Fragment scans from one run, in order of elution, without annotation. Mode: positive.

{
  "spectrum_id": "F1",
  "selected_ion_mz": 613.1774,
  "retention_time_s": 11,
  "productMz": [355.0621, 356.0585, 569.1541, 592.8801, 596.3495, 596.4220, 600.2859, 604.3256, 611.4948, 613.1695, 613.1765, 613.1835],
  "y": [108, 108, 108, 46, 46, 46, 46, 46, 46, 1000, 569, 1000]
}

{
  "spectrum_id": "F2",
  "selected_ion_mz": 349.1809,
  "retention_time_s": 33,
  "productMz": [304.9554, 307.1677, 349.1840],
  "y": [185, 130, 1000]
}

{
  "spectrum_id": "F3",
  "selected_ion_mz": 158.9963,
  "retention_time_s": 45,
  "productMz": [54.9872, 98.9715, 98.9743, 98.9771, 98.9813, 158.9955, 158.9991],
  "y": [40, 461, 1000, 542, 170, 247, 373]
}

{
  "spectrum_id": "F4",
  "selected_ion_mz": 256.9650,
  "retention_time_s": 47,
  "productMz": [173.1227, 196.9182, 239.1619, 240.1483, 256.9637],
  "y": [78, 78, 78, 161, 1000]
}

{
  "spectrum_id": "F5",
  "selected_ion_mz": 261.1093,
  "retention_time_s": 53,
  "productMz": [98.9729, 107.0579, 175.0410, 177.0581, 177.1258, 193.0926, 197.1384, 199.0315, 200.9697, 201.0098, 261.1116],
  "y": [42, 42, 42, 42, 42, 42, 42, 42, 84, 42, 1000]
}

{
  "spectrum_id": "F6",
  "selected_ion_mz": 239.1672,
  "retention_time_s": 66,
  "productMz": [89.0592, 133.0835, 133.0917, 170.0839, 179.1381, 179.1475, 180.9752, 193.1537, 197.0989, 197.1287, 239.1688],
  "y": [608, 804, 608, 392, 392, 608, 392, 608, 392, 392, 1000]
}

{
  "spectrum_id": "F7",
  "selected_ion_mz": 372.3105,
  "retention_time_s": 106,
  "productMz": [84.0813, 85.0271, 251.8865, 313.2422, 355.0994, 372.3054, 372.3109],
  "y": [52, 52, 52, 103, 103, 1000, 840]
}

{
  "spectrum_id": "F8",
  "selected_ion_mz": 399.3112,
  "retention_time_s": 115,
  "productMz": [59.0633, 299.1505, 399.3064, 399.3148],
  "y": [246, 246, 426, 1000]
}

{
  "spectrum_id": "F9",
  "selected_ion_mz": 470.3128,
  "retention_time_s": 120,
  "productMz": [88.1217, 104.1094, 389.3412, 398.3445, 398.9821, 470.3120, 470.3181],
  "y": [44, 44, 44, 44, 44, 952, 1000]
}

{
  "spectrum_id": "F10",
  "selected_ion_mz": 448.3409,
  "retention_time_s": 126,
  "productMz": [147.1152, 149.0270, 150.0256, 348.7041, 349.2162, 386.8641, 389.1128, 390.2285, 393.2682, 395.2376, 396.8347, 403.9421, 448.3419],
  "y": [47, 47, 47, 47, 47, 47, 47, 47, 47, 47, 47, 47, 1000]
}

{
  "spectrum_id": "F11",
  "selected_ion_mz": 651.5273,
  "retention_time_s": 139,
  "productMz": [59.0624, 566.3095, 607.2330, 651.5190, 651.5263],
  "y": [171, 171, 171, 658, 1000]
}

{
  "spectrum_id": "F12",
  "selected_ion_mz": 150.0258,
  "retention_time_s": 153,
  "productMz": [65.0406, 66.0403, 66.0461, 93.0320, 94.0377, 105.0341, 108.0470, 108.0852, 122.0262, 122.0324, 132.0814, 132.0993, 150.0239, 150.0291],
  "y": [53, 53, 26, 26, 82, 26, 26, 26, 26, 82, 26, 26, 1000, 757]
}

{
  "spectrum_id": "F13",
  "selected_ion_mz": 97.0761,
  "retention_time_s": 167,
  "productMz": [56.0485, 56.0591, 69.0735, 70.0705, 80.0499, 97.0762, 97.0790],
  "y": [26, 26, 26, 26, 26, 1000, 648]
}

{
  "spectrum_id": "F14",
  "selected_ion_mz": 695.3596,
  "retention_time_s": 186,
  "productMz": [59.0624, 594.1477, 595.0710, 613.7338, 632.9157, 695.3513, 695.3587, 695.3699],
  "y": [57, 57, 57, 57, 57, 994, 1000, 761]
}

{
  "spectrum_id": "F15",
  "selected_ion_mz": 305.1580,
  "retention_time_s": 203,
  "productMz": [59.0709, 218.1281, 221.0971, 222.9730, 288.1520, 305.1582],
  "y": [54, 54, 54, 54, 109, 1000]
}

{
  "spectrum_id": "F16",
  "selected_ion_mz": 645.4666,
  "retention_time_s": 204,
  "productMz": [337.3109, 357.3366, 585.9170, 601.1794, 604.3534, 636.9700, 645.4635],
  "y": [54, 54, 54, 54, 54, 109, 1000]
}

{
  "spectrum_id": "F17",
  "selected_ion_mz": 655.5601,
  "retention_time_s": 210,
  "productMz": [59.0668, 638.2985, 655.5548, 655.5620, 655.5693],
  "y": [77, 77, 850, 1000, 684]
}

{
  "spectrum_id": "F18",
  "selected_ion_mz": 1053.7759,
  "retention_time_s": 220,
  "productMz": [737.6663, 744.6052, 900.5976, 929.7213, 949.8008, 950.7372, 960.7224, 978.7969, 990.3279, 991.6711, 991.8759, 991.9470, 992.1072, 1053.7606, 1053.7791, 1053.7882],
  "y": [48, 48, 48, 48, 48, 48, 48, 48, 48, 48, 48, 48, 48, 1000, 505, 505]
}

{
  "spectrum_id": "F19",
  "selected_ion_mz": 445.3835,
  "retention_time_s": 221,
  "productMz": [59.0602, 59.0711, 429.0952, 445.3880],
  "y": [645, 322, 645, 1000]
}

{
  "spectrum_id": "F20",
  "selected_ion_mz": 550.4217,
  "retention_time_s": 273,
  "productMz": [133.0901, 541.8891, 541.9055, 541.9220, 550.4146, 550.4212],
  "y": [140, 140, 356, 217, 1000, 713]
}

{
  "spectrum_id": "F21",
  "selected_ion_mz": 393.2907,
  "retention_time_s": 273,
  "productMz": [149.0201, 150.0239, 150.0291, 151.0293, 167.0352, 168.0355, 281.1557, 393.2878, 393.2961],
  "y": [108, 178, 143, 108, 108, 70, 108, 1000, 535]
}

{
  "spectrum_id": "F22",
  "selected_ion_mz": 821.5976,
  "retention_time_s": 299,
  "productMz": [413.2551, 639.7651, 659.2811, 673.7659, 697.9346, 699.9292, 703.4510, 717.3090, 717.7366, 733.3016, 737.2976, 773.6166, 821.5942],
  "y": [54, 54, 54, 54, 54, 54, 54, 54, 54, 54, 54, 109, 1000]
}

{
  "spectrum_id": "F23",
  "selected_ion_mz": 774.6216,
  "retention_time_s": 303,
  "productMz": [133.0834, 610.8143, 630.5610, 650.6976, 669.5228, 670.8029, 686.9379, 686.9823, 709.1481, 712.3536, 712.4969, 712.6931, 712.9835, 774.6160],
  "y": [53, 53, 53, 53, 53, 53, 53, 53, 53, 53, 53, 53, 53, 1000]
}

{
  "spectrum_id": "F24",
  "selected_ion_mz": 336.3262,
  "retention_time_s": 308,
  "productMz": [81.0760, 319.0713, 319.2859, 319.2934, 319.3010, 319.3061, 336.3239, 336.3291],
  "y": [47, 93, 144, 237, 191, 237, 1000, 474]
}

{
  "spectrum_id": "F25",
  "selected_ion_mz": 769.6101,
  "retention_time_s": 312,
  "productMz": [514.8098, 769.6027, 769.6105],
  "y": [51, 1000, 893]
}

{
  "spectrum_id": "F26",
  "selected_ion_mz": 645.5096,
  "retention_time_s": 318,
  "productMz": [133.0900, 643.4548, 645.5065],
  "y": [108, 215, 1000]
}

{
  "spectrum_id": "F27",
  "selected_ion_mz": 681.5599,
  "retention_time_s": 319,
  "productMz": [681.4309, 681.4641, 681.4714, 681.4788, 681.4862, 681.4973, 681.5046, 681.5194, 681.5305, 681.5452, 681.5563, 681.5674, 681.5821, 681.9769, 681.9916, 682.0027],
  "y": [109, 277, 277, 554, 777, 446, 609, 277, 277, 446, 1000, 500, 500, 109, 277, 277]
}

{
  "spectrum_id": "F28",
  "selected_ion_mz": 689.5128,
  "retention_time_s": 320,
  "productMz": [133.0800, 687.3708, 689.5172],
  "y": [51, 101, 1000]
}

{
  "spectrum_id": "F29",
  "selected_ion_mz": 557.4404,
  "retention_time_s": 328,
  "productMz": [89.0619, 133.0786, 177.1146, 548.8873, 549.4072, 557.4341],
  "y": [51, 51, 102, 102, 102, 1000]
}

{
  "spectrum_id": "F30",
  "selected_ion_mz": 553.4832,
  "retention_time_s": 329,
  "productMz": [88.1138, 536.4374, 536.4636, 536.4767, 553.4793, 553.4893],
  "y": [51, 103, 210, 159, 949, 1000]
}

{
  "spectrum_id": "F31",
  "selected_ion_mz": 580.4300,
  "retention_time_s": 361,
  "productMz": [125.0049, 562.4232, 580.4279, 580.4380],
  "y": [65, 131, 1000, 804]
}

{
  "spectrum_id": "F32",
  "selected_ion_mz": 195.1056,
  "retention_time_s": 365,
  "productMz": [83.0199, 89.0606, 133.0836, 133.0869, 135.0549, 135.1190, 135.9727, 136.0419, 137.0920, 163.0331, 177.1110],
  "y": [244, 1000, 244, 488, 244, 244, 244, 244, 244, 488, 1000]
}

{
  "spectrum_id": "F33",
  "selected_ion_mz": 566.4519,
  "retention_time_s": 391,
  "productMz": [59.0711, 60.0832, 184.0676, 309.2172, 344.1288, 422.8610, 437.0697, 446.1521, 462.1945, 504.8724, 506.2861, 509.0334, 520.2130, 521.9255, 522.7974, 522.9557, 566.4481],
  "y": [49, 49, 49, 49, 49, 49, 49, 49, 49, 49, 49, 49, 49, 49, 49, 49, 1000]
}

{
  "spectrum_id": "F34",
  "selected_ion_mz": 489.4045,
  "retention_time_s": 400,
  "productMz": [59.0634, 59.0688, 386.8055, 404.0952, 429.1447, 431.3574, 445.8591, 489.3981, 489.4074],
  "y": [102, 102, 25, 25, 25, 25, 25, 1000, 570]
}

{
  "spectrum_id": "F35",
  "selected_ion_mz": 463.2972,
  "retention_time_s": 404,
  "productMz": [342.0136, 430.0789, 430.0847, 430.0964, 446.1066, 446.1156, 446.1275, 446.1335, 446.1425, 463.2939],
  "y": [140, 290, 383, 243, 290, 766, 1000, 477, 336, 336]
}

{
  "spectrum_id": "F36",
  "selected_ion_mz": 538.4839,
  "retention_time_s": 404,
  "productMz": [281.0442, 282.0541, 417.0378, 505.0906, 505.1129, 521.1342, 538.4772, 538.4837],
  "y": [139, 139, 208, 139, 208, 208, 708, 1000]
}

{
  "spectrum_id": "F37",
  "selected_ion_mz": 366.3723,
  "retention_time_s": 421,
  "productMz": [84.0839, 88.1111, 88.1137, 279.0939, 349.3379, 366.3730],
  "y": [100, 1000, 895, 95, 95, 777]
}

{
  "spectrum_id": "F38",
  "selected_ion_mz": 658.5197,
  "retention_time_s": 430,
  "productMz": [133.0900, 497.3669, 497.3732, 497.3795, 497.3858, 497.3953, 641.4969, 641.5112, 658.5133, 658.5242],
  "y": [46, 189, 327, 327, 327, 281, 235, 97, 1000, 903]
}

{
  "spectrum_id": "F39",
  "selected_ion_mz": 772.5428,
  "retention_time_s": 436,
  "productMz": [132.1432, 263.1457, 710.7864, 711.0125, 772.5341, 772.5536],
  "y": [81, 81, 81, 81, 1000, 667]
}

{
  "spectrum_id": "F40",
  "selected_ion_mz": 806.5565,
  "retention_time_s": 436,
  "productMz": [124.9971, 662.4716, 684.9144, 700.9104, 718.9007, 732.5612, 744.8533, 744.8996, 806.5475, 806.5596],
  "y": [32, 32, 32, 32, 32, 32, 32, 32, 1000, 736]
}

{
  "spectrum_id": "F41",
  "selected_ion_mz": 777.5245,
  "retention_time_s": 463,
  "productMz": [755.5095, 777.5202, 777.5281, 777.5360],
  "y": [96, 1000, 598, 837]
}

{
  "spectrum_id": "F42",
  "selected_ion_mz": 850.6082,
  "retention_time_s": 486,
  "productMz": [792.5374, 792.5573, 792.5692, 792.5811, 850.5979, 850.6061, 850.6144],
  "y": [565, 725, 410, 465, 1000, 670, 780]
}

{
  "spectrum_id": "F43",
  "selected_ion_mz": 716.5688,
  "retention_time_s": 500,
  "productMz": [133.0935, 184.0714, 548.7125, 575.4988, 716.5603, 716.5754],
  "y": [32, 64, 32, 32, 900, 1000]
}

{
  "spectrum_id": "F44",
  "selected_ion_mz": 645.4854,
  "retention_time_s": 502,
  "productMz": [59.0636, 59.0680, 583.8328, 585.2676, 585.7736, 586.4474, 600.0474, 614.2793, 614.7381, 623.7318, 645.4780, 645.4888],
  "y": [69, 69, 69, 69, 69, 69, 69, 69, 69, 69, 787, 1000]
}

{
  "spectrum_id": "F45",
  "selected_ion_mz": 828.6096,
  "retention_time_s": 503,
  "productMz": [770.5510, 770.5588, 770.5745, 828.5997, 828.6078, 828.6200],
  "y": [530, 444, 357, 722, 1000, 713]
}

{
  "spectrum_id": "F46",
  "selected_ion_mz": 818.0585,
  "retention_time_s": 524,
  "productMz": [806.5509, 806.5590, 806.5710, 806.5911, 807.5544, 807.5664, 807.5785, 807.5865, 807.5945, 818.0516, 818.0637],
  "y": [718, 448, 390, 390, 297, 387, 358, 238, 297, 576, 1000]
}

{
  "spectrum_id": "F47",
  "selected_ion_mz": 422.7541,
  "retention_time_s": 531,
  "productMz": [367.1765, 367.1900, 367.1954, 422.7533],
  "y": [233, 616, 767, 1000]
}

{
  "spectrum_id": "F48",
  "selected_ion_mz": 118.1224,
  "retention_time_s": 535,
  "productMz": [58.0686, 72.0810, 72.0858, 86.0922, 86.0949, 86.1001, 101.1181, 101.1252, 118.1185, 118.1231, 118.1262],
  "y": [87, 87, 135, 87, 266, 358, 87, 179, 559, 1000, 624]
}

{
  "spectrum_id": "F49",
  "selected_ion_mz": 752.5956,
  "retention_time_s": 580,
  "productMz": [184.0735, 184.0908, 582.9080, 600.8262, 624.9602, 628.7807, 690.8792, 711.5235, 728.5803, 730.7099, 752.5916, 752.6031],
  "y": [87, 43, 43, 43, 43, 43, 43, 43, 43, 43, 857, 1000]
}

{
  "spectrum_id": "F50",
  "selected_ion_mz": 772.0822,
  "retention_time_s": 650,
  "productMz": [760.5743, 760.5860, 760.5938, 761.5839, 761.5955, 762.5745, 772.0811],
  "y": [665, 669, 393, 590, 494, 408, 1000]
}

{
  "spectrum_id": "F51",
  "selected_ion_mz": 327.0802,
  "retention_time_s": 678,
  "productMz": [98.9829, 174.9869, 174.9926, 250.9903, 250.9971, 251.0038, 327.0801],
  "y": [99, 123, 171, 197, 197, 221, 1000]
}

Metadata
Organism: Homo sapiens
Preparation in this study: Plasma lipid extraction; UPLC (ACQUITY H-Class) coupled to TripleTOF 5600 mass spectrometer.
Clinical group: cervical intraepithelial neoplasia grade 2/3
Material: plasma
Study: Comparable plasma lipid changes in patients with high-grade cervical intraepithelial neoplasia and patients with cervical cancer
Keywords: Cervical cancer, Lipid metabolism
